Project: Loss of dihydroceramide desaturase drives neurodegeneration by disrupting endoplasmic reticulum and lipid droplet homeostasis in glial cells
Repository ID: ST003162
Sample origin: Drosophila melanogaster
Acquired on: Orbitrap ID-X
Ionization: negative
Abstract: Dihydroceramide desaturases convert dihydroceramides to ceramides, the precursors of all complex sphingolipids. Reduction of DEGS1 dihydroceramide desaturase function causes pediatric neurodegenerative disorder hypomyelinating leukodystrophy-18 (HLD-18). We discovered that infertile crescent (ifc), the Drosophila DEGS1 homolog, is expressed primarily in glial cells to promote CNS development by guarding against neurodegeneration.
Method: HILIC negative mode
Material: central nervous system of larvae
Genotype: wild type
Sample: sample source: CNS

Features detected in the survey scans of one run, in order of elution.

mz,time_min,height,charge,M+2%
145.050,1.70,4.5e3,-,-
98.967,1.70,4.2e3,-,-
144.020,1.70,4.1e3,-,-
156.056,1.70,3.3e3,-,-
243.088,1.70,2.9e3,-,-
111.937,1.70,2.5e3,-,-
243.160,1.70,2.1e3,-,-
126.019,1.70,2.0e3,-,-
185.045,1.70,2.0e3,-,-
182.047,1.70,2.0e3,-,-
112.984,1.73,2.5e4,-,-
117.929,1.73,2.5e4,-,-
116.025,1.73,2.5e4,-,-
107.025,1.73,2.5e4,-,-
90.010,1.73,2.4e4,-,-
237.125,1.73,2.3e4,1,-
95.025,1.73,2.0e4,-,-
311.169,1.73,1.7e4,1,-
106.041,1.73,1.7e4,-,-
120.057,1.73,1.5e4,-,-
288.779,1.73,1.4e4,-,-
96.970,1.73,1.3e4,-,-
130.041,1.73,1.3e4,-,-
126.903,1.73,1.3e4,-,-
68.013,1.73,1.2e4,-,-
148.052,1.73,1.2e4,-,-
103.004,1.73,1.1e4,-,-
96.009,1.73,9.9e3,-,-
135.943,1.73,9.5e3,-,-
133.041,1.73,9.1e3,-,-
136.943,1.73,9.1e3,-,-
85.004,1.73,8.8e3,-,-
181.052,1.73,8.2e3,-,-
297.153,1.73,7.9e3,-,-
136.051,1.73,7.9e3,-,-
162.031,1.73,7.4e3,-,-
132.020,1.73,7.2e3,-,-
142.041,1.73,6.5e3,-,-
92.023,1.73,6.2e3,-,-
714.510,1.73,6.1e3,-,-
114.056,1.73,5.6e3,-,-
145.050,1.73,5.6e3,-,-
84.009,1.73,5.5e3,-,-
143.036,1.73,5.4e3,-,-
248.080,1.73,5.3e3,-,-
238.109,1.73,5.2e3,-,-
109.942,1.73,5.2e3,-,-
158.036,1.73,5.1e3,-,-
127.075,1.73,4.9e3,-,-
259.119,1.73,4.9e3,-,-
132.057,1.73,4.8e3,-,-
176.071,1.73,4.8e3,-,-
144.056,1.73,4.7e3,-,-
135.056,1.73,4.7e3,-,-
121.039,1.73,4.7e3,-,-
183.067,1.73,4.7e3,-,-
72.993,1.73,4.5e3,-,-
107.024,1.73,4.5e3,-,-
99.925,1.73,4.5e3,-,-
241.996,1.73,4.4e3,-,-
119.024,1.73,4.4e3,-,-
135.020,1.73,4.3e3,-,-
100.986,1.73,4.1e3,-,-
277.129,1.73,3.9e3,-,-
290.776,1.73,3.9e3,-,-
161.047,1.73,3.8e3,-,-
740.526,1.73,3.7e3,-,-
102.020,1.73,3.7e3,-,-
149.035,1.73,3.5e3,-,-
215.092,1.73,3.4e3,-,-
114.019,1.73,3.4e3,-,-
146.036,1.73,3.4e3,-,-
163.026,1.73,3.3e3,-,-
190.073,1.73,3.3e3,-,-
141.030,1.73,3.2e3,-,-
95.024,1.73,3.1e3,-,-
164.046,1.73,3.0e3,-,-
100.926,1.73,3.0e3,-,-
245.103,1.73,2.9e3,-,-
161.035,1.73,2.7e3,-,-
289.130,1.73,2.7e3,-,-
153.066,1.73,2.6e3,-,-
68.996,1.73,2.6e3,-,-
74.990,1.73,2.4e3,-,-
139.938,1.73,2.3e3,-,-
187.097,1.73,2.3e3,-,-
196.063,1.73,2.2e3,-,-
133.991,1.73,2.2e3,-,-
134.072,1.73,2.1e3,-,-
381.204,1.73,2.0e3,-,-
69.009,1.73,1.9e3,-,-
115.040,1.76,1.1e4,-,-
122.025,1.76,7.3e3,-,-
139.051,1.76,6.6e3,-,-
239.140,1.76,4.9e3,-,-
162.067,1.76,4.9e3,-,-
151.051,1.76,4.7e3,-,-
122.036,1.76,4.6e3,-,-
99.045,1.76,4.4e3,-,-
127.051,1.76,4.2e3,-,-
94.005,1.76,3.8e3,-,-
173.045,1.76,3.6e3,-,-
199.061,1.76,3.4e3,-,-
87.003,1.76,3.3e3,-,-
160.052,1.76,3.1e3,-,-
717.531,1.76,3.0e3,-,-
201.077,1.76,2.9e3,-,-
143.025,1.76,2.9e3,-,-
175.062,1.76,2.9e3,-,-
182.989,1.76,2.7e3,-,-
97.066,1.76,2.5e3,-,-
167.046,1.76,2.3e3,-,-
73.029,1.76,2.2e3,-,-
140.025,1.76,2.1e3,-,-
145.040,1.76,1.9e3,-,-
140.035,1.76,1.8e3,-,-
164.035,1.76,1.8e3,-,-
194.082,1.79,2.2e4,-,-
172.062,1.79,1.2e4,-,-
153.030,1.79,1.2e4,-,-
237.062,1.79,9.6e3,-,-
99.009,1.79,8.1e3,-,-
71.013,1.79,7.9e3,-,-
144.045,1.79,7.4e3,-,-
134.036,1.79,5.3e3,-,-
101.024,1.79,4.9e3,-,-
117.018,1.79,4.7e3,-,-
138.019,1.79,3.6e3,-,-
156.066,1.79,3.6e3,-,-
133.050,1.79,3.5e3,-,-
143.071,1.79,3.3e3,-,-
131.035,1.79,2.7e3,-,-
152.046,1.79,2.4e3,-,-
108.045,1.79,2.0e3,-,-
136.015,1.79,1.9e3,-,-
173.494,1.82,2.4e4,-,-
76.970,1.82,2.1e4,-,-
138.031,1.82,2.0e4,-,-
103.039,1.82,1.5e4,-,-
73.029,1.82,1.5e4,-,-
152.002,1.82,1.2e4,-,-
130.931,1.82,1.2e4,-,-
125.036,1.82,1.1e4,-,-
87.045,1.82,9.6e3,-,-
173.046,1.82,5.7e3,-,-
163.061,1.82,4.2e3,-,-
142.051,1.82,3.7e3,-,-
110.036,1.82,3.5e3,-,-
111.009,1.82,3.4e3,-,-
101.060,1.82,3.4e3,-,-
119.034,1.82,3.3e3,-,-
171.031,1.82,3.3e3,-,-
79.030,1.82,2.7e3,-,-
168.056,1.82,2.1e3,-,-
155.009,1.85,1.3e4,-,-
165.019,1.85,1.2e4,-,-
191.020,1.85,8.9e3,-,-
93.019,1.85,5.4e3,-,-
189.077,1.85,5.0e3,-,-
96.960,1.85,3.8e3,-,-
201.113,1.85,3.5e3,-,-
123.056,1.85,3.3e3,-,-
158.047,1.85,2.3e3,-,-
154.087,1.85,2.2e3,-,-
74.025,1.88,2.2e4,-,-
96.977,1.88,1.3e4,-,-
85.029,1.88,1.2e4,-,-
283.259,1.88,1.2e4,-,-
143.108,1.88,6.6e3,-,-
148.040,1.88,6.0e3,-,-
92.022,1.88,5.5e3,-,-
102.056,1.88,5.3e3,-,-
283.257,1.88,5.2e3,-,-
105.046,1.88,4.4e3,-,-
115.076,1.88,3.8e3,-,-
324.195,1.88,3.3e3,-,-
185.155,1.88,2.8e3,-,-
155.046,1.88,2.7e3,-,-
84.028,1.88,2.3e3,-,-
134.894,1.88,2.3e3,-,-
103.015,1.88,2.0e3,-,-
169.911,1.88,1.9e3,-,-
197.958,1.88,1.9e3,-,-
112.051,1.91,8.7e3,-,-
171.139,1.91,5.6e3,-,-
227.961,1.91,3.0e3,-,-
93.034,1.91,2.9e3,-,-
129.092,1.91,2.8e3,-,-
99.019,1.94,7.9e3,-,-
339.123,1.94,5.8e3,-,-
150.017,1.94,5.2e3,-,-
237.092,1.94,5.0e3,-,-
279.060,1.94,3.5e3,-,-
91.040,1.94,3.3e3,-,-
136.040,1.94,3.0e3,-,-
112.040,1.94,2.7e3,-,-
153.030,1.94,2.0e3,-,-
335.902,1.94,1.9e3,-,-
75.009,1.97,1.4e4,-,-
227.202,1.97,1.0e4,1,-
